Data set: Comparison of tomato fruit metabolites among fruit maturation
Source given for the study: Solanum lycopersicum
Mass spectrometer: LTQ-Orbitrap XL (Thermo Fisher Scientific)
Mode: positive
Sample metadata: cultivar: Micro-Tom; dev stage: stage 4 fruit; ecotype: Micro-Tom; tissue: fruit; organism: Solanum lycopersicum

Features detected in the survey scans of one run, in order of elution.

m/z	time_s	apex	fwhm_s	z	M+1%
281.150	349	3.4e4	20	-	-
384.115	351	5.2e4	16	-	-
304.139	352	5.6e4	18	-	-
269.102	352	4.7e4	20	-	-
392.288	354	4.3e4	441	-	-
370.171	356	2.3e5	25	1	15
445.104	356	5.8e4	20	-	-
191.091	356	3.7e4	22	-	-
466.192	358	1.0e5	20	-	-
165.167	358	4.4e4	13	-	-
298.176	360	5.5e4	16	-	-
288.180	360	5.0e4	48	-	-
217.107	360	4.1e4	23	-	-
525.145	361	6.2e4	25	-	-
113.023	363	3.4e4	66	-	-
166.086	365	5.3e4	49	-	-
198.782	365	3.8e4	9	-	-
198.784	370	4.0e4	25	-	-
499.229	372	3.9e4	11	-	-
195.088	376	2.5e5	7	-	-
146.060	376	1.6e5	18	1	8
513.208	376	3.7e4	14	-	-
206.094	377	7.5e4	17	-	-
159.092	377	6.6e4	15	-	-
144.081	377	4.5e4	15	-	-
237.087	377	4.5e4	19	-	-
546.245	377	3.7e4	14	-	-
188.073	379	9.4e4	13	-	-
641.271	379	5.8e4	42	1	31
180.102	379	5.1e4	23	-	-
289.050	379	4.9e4	18	-	-
463.106	379	3.6e4	14	-	-
305.022	380	5.8e4	17	-	-
185.165	380	4.8e4	16	-	-
567.182	381	1.0e5	16	1	27
603.276	381	3.4e4	10	-	-
883.298	383	1.4e5	11	1	42
205.102	383	9.9e4	16	-	-
188.075	383	4.6e4	13	-	-
188.066	383	4.4e4	17	-	-
696.235	384	2.4e5	13	1	28
517.155	386	1.5e5	13	1	28
522.182	386	7.0e4	12	1	23
204.159	386	6.4e4	18	-	-
235.184	387	6.4e4	9	-	-
327.304	387	3.6e4	23	-	-
171.149	394	2.2e5	974	-	-
267.170	398	3.1e5	19	1	19
394.164	400	1.7e5	24	1	17
148.141	400	1.1e5	15	-	-
346.132	400	5.9e4	22	1	18
218.102	400	4.6e4	22	-	-
293.150	401	3.0e5	19	1	20
329.327	401	2.7e5	15	1	21
326.145	401	2.4e5	22	1	15
416.213	401	7.1e4	32	-	-
362.217	401	4.5e4	388	-	-
291.107	401	3.7e4	20	-	-
115.039	403	5.9e4	30	-	-
408.150	403	5.5e4	15	-	-
327.071	403	4.0e4	20	-	-
198.784	403	3.9e4	26	-	-
231.050	405	3.6e4	27	-	-
252.171	409	4.8e4	17	-	-
201.008	411	2.0e5	498	-	-
207.102	415	1.4e5	13	-	-
355.102	417	1.1e5	23	1	18
195.088	418	2.9e5	53	-	-
506.187	418	8.5e4	19	1	34
163.039	418	6.7e4	23	-	-
427.207	418	5.3e4	13	-	-
277.093	418	4.5e4	19	-	-
248.186	420	1.1e5	17	-	-
450.233	420	5.0e4	25	-	-
384.188	420	3.8e4	14	-	-
405.175	424	2.0e5	25	1	20
458.159	426	4.7e4	18	-	-
459.095	426	3.6e4	27	-	-
207.102	428	2.3e5	17	1	14
225.112	428	2.1e5	23	1	12
387.165	428	5.2e4	25	1	24
243.123	430	1.2e5	40	1	13
265.155	430	8.3e4	15	-	-
432.132	430	5.2e4	26	-	-
403.571	430	3.4e4	19	-	-
290.196	432	6.0e4	84	-	-
480.208	434	7.5e4	20	-	-
235.185	434	3.8e4	33	-	-
565.276	434	3.5e4	11	-	-
318.155	436	1.5e5	16	1	15
696.235	437	9.9e4	10	1	27
370.171	441	6.2e4	19	-	-
145.050	442	2.3e5	112	-	-
378.139	442	3.9e4	15	-	-
144.083	442	3.3e4	14	-	-
326.095	444	6.1e4	21	-	-
340.160	445	1.5e5	17	1	14
223.118	445	3.5e4	54	-	-
123.055	448	3.6e4	99	-	-
251.034	448	3.5e4	77	-	-
195.088	450	2.9e5	58	-	-
217.155	450	5.2e4	13	-	-
304.139	451	6.0e4	15	-	-
481.204	451	5.3e4	12	-	-
279.988	451	4.3e4	60	-	-
269.102	453	3.7e4	13	-	-
466.192	455	1.4e5	17	1	18
413.157	455	5.2e4	14	-	-
488.170	457	8.1e4	17	1	24
292.212	457	7.7e4	14	-	-
198.097	459	1.8e5	73	-	-
204.087	459	6.7e4	68	-	-
276.207	459	5.8e4	14	-	-
113.964	459	3.9e4	417	-	-
139.039	464	1.3e5	18	-	-
318.118	464	1.2e5	16	1	14
301.092	464	8.4e4	16	-	-
332.170	464	4.8e4	20	-	-
201.112	464	4.2e4	41	-	-
546.175	464	3.9e4	24	-	-
1146.754	464	3.8e4	32	-	-
346.132	466	1.8e5	22	1	19
348.165	469	2.9e5	18	1	17
331.139	469	4.2e4	20	-	-
444.207	471	1.9e5	16	1	17
343.102	471	1.1e5	22	1	17
181.050	471	1.1e5	20	-	-
360.129	471	7.5e4	20	-	-
235.185	471	6.3e4	12	-	-
198.775	471	4.0e4	13	-	-
378.044	471	3.8e4	55	-	-
271.154	471	3.4e4	317	-	-
123.044	473	3.8e4	16	-	-
419.155	475	8.8e4	16	1	21
469.145	477	1.6e5	15	1	20
199.181	477	5.3e4	470	-	-
338.145	477	5.2e4	17	-	-
401.144	477	3.4e4	15	-	-
501.160	478	1.6e5	13	1	24
230.175	478	6.3e4	17	-	-
198.777	478	3.7e4	17	-	-
396.186	482	1.2e5	15	1	16
234.134	482	6.8e4	17	-	-
534.182	482	6.2e4	17	1	24
217.155	484	1.3e5	13	1	12
165.055	484	3.9e4	27	-	-
424.091	484	3.4e4	24	-	-
406.171	486	2.1e5	17	-	-
344.134	486	1.2e5	15	1	18
211.096	486	1.0e5	17	1	14
227.091	486	3.9e4	17	-	-
373.149	486	3.8e4	17	-	-
295.129	488	4.9e4	15	-	-
392.155	492	7.8e4	16	1	14
318.155	493	4.6e4	18	-	-
396.014	493	4.6e4	18	-	-
406.179	493	3.4e4	23	-	-
427.055	495	4.8e4	18	-	-
181.050	497	9.9e4	20	-	-
292.212	497	9.6e4	29	1	18
153.091	497	4.6e4	33	-	-
331.139	497	4.4e4	14	-	-
367.060	497	3.5e4	16	-	-
428.213	498	1.3e5	16	1	17
169.086	498	1.3e5	671	-	-
314.280	498	8.3e4	12	1	21
418.171	498	3.7e4	18	-	-
430.255	498	3.7e4	18	-	-
123.080	500	9.0e4	1145	-	-
195.088	502	2.7e5	38	-	-
237.187	502	3.9e4	1025	-	-
198.773	502	3.5e4	25	-	-
231.123	502	3.5e4	23	-	-
245.138	504	6.3e4	75	-	-
384.150	504	5.6e4	16	-	-
332.134	504	5.2e4	15	-	-
466.192	506	8.4e4	18	1	27
177.167	506	4.1e4	15	-	-
276.207	508	1.1e5	13	1	16
265.128	508	3.9e4	19	-	-
282.155	509	2.6e5	13	1	11
446.148	509	3.4e4	26	-	-
531.318	511	2.7e5	13	1	29
386.202	511	1.0e5	15	1	15
257.649	511	4.9e4	11	-	-
203.223	511	3.5e4	15	-	-
176.160	513	1.8e5	15	2	23
351.312	513	1.1e5	15	1	20
167.646	513	1.0e5	15	2	20
366.212	513	8.4e4	13	1	18
503.146	515	1.3e5	19	1	15
370.171	515	1.1e5	13	-	-
163.039	517	2.2e5	17	1	11
199.097	517	4.8e4	22	-	-
312.165	517	4.3e4	13	-	-
398.202	517	3.6e4	18	-	-
360.129	519	1.4e5	17	1	18
285.097	519	5.4e4	15	-	-
466.155	521	8.1e4	15	1	21
238.071	521	4.6e4	29	-	-
424.218	523	1.1e5	22	1	23
227.091	523	5.4e4	16	-	-
235.175	523	3.6e4	20	-	-
406.171	524	2.8e5	18	1	20
207.102	526	2.5e5	14	1	13
325.113	526	1.2e5	20	1	16
455.152	526	4.3e4	12	-	-
433.170	526	4.2e4	14	-	-
225.112	528	2.8e5	18	1	12
422.202	528	2.8e5	16	1	22
387.165	528	2.3e5	14	1	20
271.118	528	1.3e5	14	-	-
854.365	528	4.6e4	10	1	41
486.082	528	4.3e4	14	1	43
345.118	528	3.5e4	16	-	-
187.181	530	3.5e4	12	-	-
450.209	530	3.4e4	9	-	-
532.250	531	8.7e4	12	-	-
792.292	531	4.6e4	16	-	-
325.149	533	1.4e5	13	1	18
338.181	533	1.3e5	15	1	19
422.166	533	1.0e5	15	1	21
159.102	533	4.3e4	18	-	-
295.102	533	3.9e4	26	-	-
392.228	533	3.4e4	18	-	-
163.097	535	9.9e4	11	-	-
475.192	535	9.2e4	17	1	23
147.102	535	4.6e4	17	-	-
321.154	535	3.4e4	15	-	-
195.088	537	2.7e5	36	-	-
326.181	537	1.3e5	13	1	16
314.280	537	5.8e4	15	-	-
460.265	539	5.2e4	11	-	-
906.433	539	5.0e4	10	-	-
498.118	539	4.6e4	13	-	-
521.184	539	3.8e4	13	-	-
499.202	541	2.9e5	17	1	22
516.229	541	1.5e5	17	1	24
281.159	541	1.0e5	13	1	16
175.097	541	1.0e5	15	-	-
247.133	541	6.1e4	13	-	-
298.186	541	5.7e4	13	-	-
490.265	541	5.7e4	15	-	-
499.126	541	5.5e4	13	-	-
337.149	543	1.1e5	17	1	14
360.165	543	1.0e5	16	1	17
467.189	543	4.1e4	13	-	-
163.075	544	9.5e4	16	-	-
274.201	544	9.2e4	18	1	14
446.111	544	6.3e4	14	-	-
642.224	544	4.0e4	16	-	-
198.775	544	3.7e4	9	-	-
147.044	548	1.1e5	8	-	-
335.134	549	2.4e5	16	-	-
370.171	549	1.5e5	15	1	18
353.144	551	3.4e4	15	-	-
718.201	552	6.3e4	14	1	28
380.019	554	9.0e4	16	-	-
372.165	554	7.2e4	18	1	18
397.071	554	5.3e4	16	-	-
371.072	554	5.2e4	14	-	-
336.137	554	3.6e4	15	-	-
165.055	555	2.4e5	16	1	13
147.044	555	1.9e5	10	1	10
619.250	555	1.2e5	10	1	32
298.212	555	1.1e5	11	1	17
309.097	555	8.9e4	14	1	19
349.089	555	7.8e4	16	1	15
381.026	555	7.6e4	13	-	-
180.102	555	6.4e4	16	-	-
670.234	555	5.2e4	10	1	38
506.187	555	5.1e4	21	1	27
183.031	555	4.3e4	14	-	-
427.032	555	4.0e4	16	-	-
198.771	555	3.9e4	13	-	-
182.081	555	3.8e4	16	-	-
327.107	555	3.5e4	14	-	-
294.147	555	3.4e4	14	-	-
585.292	556	5.0e4	11	1	29
935.381	556	3.7e4	13	-	-
307.092	556	3.4e4	14	-	-
344.142	558	4.6e4	19	-	-
293.158	558	3.9e4	14	-	-
806.271	559	7.8e4	10	1	36
344.124	559	4.9e4	18	-	-
293.156	559	3.5e4	19	-	-
493.155	561	1.1e5	15	1	27
183.102	562	1.9e5	17	1	10
345.154	562	8.7e4	14	1	15
531.171	564	1.1e5	11	1	23
248.168	564	5.8e4	8	2	27
390.212	564	4.9e4	14	-	-
295.102	564	4.0e4	16	-	-
235.185	564	3.6e4	14	-	-
325.113	565	1.8e5	13	1	12
450.160	565	6.5e4	17	-	-
516.229	565	4.2e4	22	-	-
198.775	565	3.9e4	12	-	-
485.126	565	3.4e4	13	-	-
382.207	565	3.3e4	12	-	-
448.194	569	8.3e4	17	1	19
241.107	569	5.4e4	16	-	-
350.217	569	3.8e4	66	-	-
420.186	571	2.1e5	16	1	22
438.233	571	1.3e5	13	1	16
255.159	571	7.9e4	22	-	-
276.181	571	7.8e4	16	-	-
568.296	571	5.7e4	13	1	31
291.180	571	5.6e4	15	-	-
792.292	573	1.3e5	13	1	35
173.081	573	1.1e5	15	-	-
155.070	573	4.7e4	15	-	-
237.148	573	4.6e4	40	-	-
362.144	575	1.8e5	15	1	16
534.182	575	9.2e4	15	1	25
355.102	575	8.2e4	17	1	15
442.101	575	6.1e4	20	-	-
153.127	576	8.1e4	25	-	-
171.138	576	5.4e4	19	-	-
526.159	576	4.0e4	13	-	-
351.201	578	4.3e4	12	-	-
163.039	580	3.1e5	15	1	10
360.129	580	2.3e5	15	1	16
413.141	580	1.7e5	15	1	17
396.014	580	4.3e4	13	-	-
443.027	580	3.8e4	11	-	-
281.099	580	3.4e4	13	-	-
427.055	580	3.4e4	15	-	-
181.050	582	3.1e5	15	1	10
685.197	582	1.2e5	9	1	27
718.201	582	6.9e4	20	1	32
172.175	582	6.1e4	17	-	-
163.662	582	5.0e4	13	-	-
343.343	582	3.9e4	13	-	-
285.097	584	1.3e5	16	1	15
568.260	584	1.0e5	15	1	24
274.165	584	4.4e4	68	-	-
302.123	586	1.8e5	16	1	15
379.136	586	5.4e4	9	-	-
390.176	586	4.4e4	16	-	-
522.182	588	1.8e5	13	1	24
177.055	588	1.0e5	16	-	-
392.191	588	1.0e5	30	1	17
475.192	588	9.8e4	18	1	18
230.139	588	7.0e4	30	-	-
129.055	588	3.8e4	22	-	-
822.303	589	1.8e5	13	1	39
251.149	589	1.1e5	11	1	13
539.161	589	6.2e4	26	-	-
413.202	589	4.2e4	11	-	-
433.170	589	4.2e4	13	-	-
325.113	589	4.0e4	13	-	-
323.160	589	3.9e4	13	-	-
450.197	589	3.8e4	18	-	-
532.250	591	2.0e5	13	1	27
273.170	591	4.0e4	43	-	-
436.181	591	3.7e4	18	-	-
291.180	593	5.0e4	13	-	-
374.145	595	1.8e5	13	1	17
195.065	595	1.2e5	15	-	-
197.081	595	1.1e5	17	1	10
420.186	595	5.6e4	15	1	22
319.151	597	2.7e5	15	1	15
359.134	597	8.1e4	13	-	-
179.070	597	6.0e4	27	-	-
404.191	597	5.6e4	17	-	-
324.202	599	3.6e4	23	-	-
195.088	601	2.7e5	79	-	-
289.165	601	3.4e4	30	-	-
530.281	603	4.8e4	12	-	-
398.202	604	1.6e5	23	1	19
516.229	604	1.0e5	12	1	24
165.055	604	9.6e4	14	-	-
327.107	604	9.1e4	14	1	16
191.070	604	7.7e4	14	-	-
344.134	604	5.8e4	17	-	-
307.092	604	5.4e4	16	-	-
789.208	604	3.8e4	12	-	-
388.160	606	8.5e4	14	1	15
478.228	606	5.1e4	14	-	-
352.233	606	3.9e4	143	-	-
258.170	608	4.8e4	16	-	-
369.191	608	3.8e4	17	-	-
566.281	610	1.2e5	12	-	-
244.118	610	6.4e4	22	-	-
189.127	610	4.5e4	15	-	-
534.182	610	4.0e4	15	-	-
502.239	612	1.1e5	13	1	23
366.177	612	1.1e5	11	1	16
390.176	612	8.6e4	15	1	15
193.086	612	5.1e4	13	-	-
834.407	612	4.5e4	36	-	-
332.170	612	4.2e4	13	-	-
351.201	614	4.2e4	15	-	-
153.127	616	6.7e4	15	-	-
483.243	616	6.4e4	11	-	-
333.191	616	4.1e4	11	-	-
510.182	618	2.1e5	13	1	18
353.087	618	5.3e4	18	-	-
406.164	618	3.7e4	51	-	-
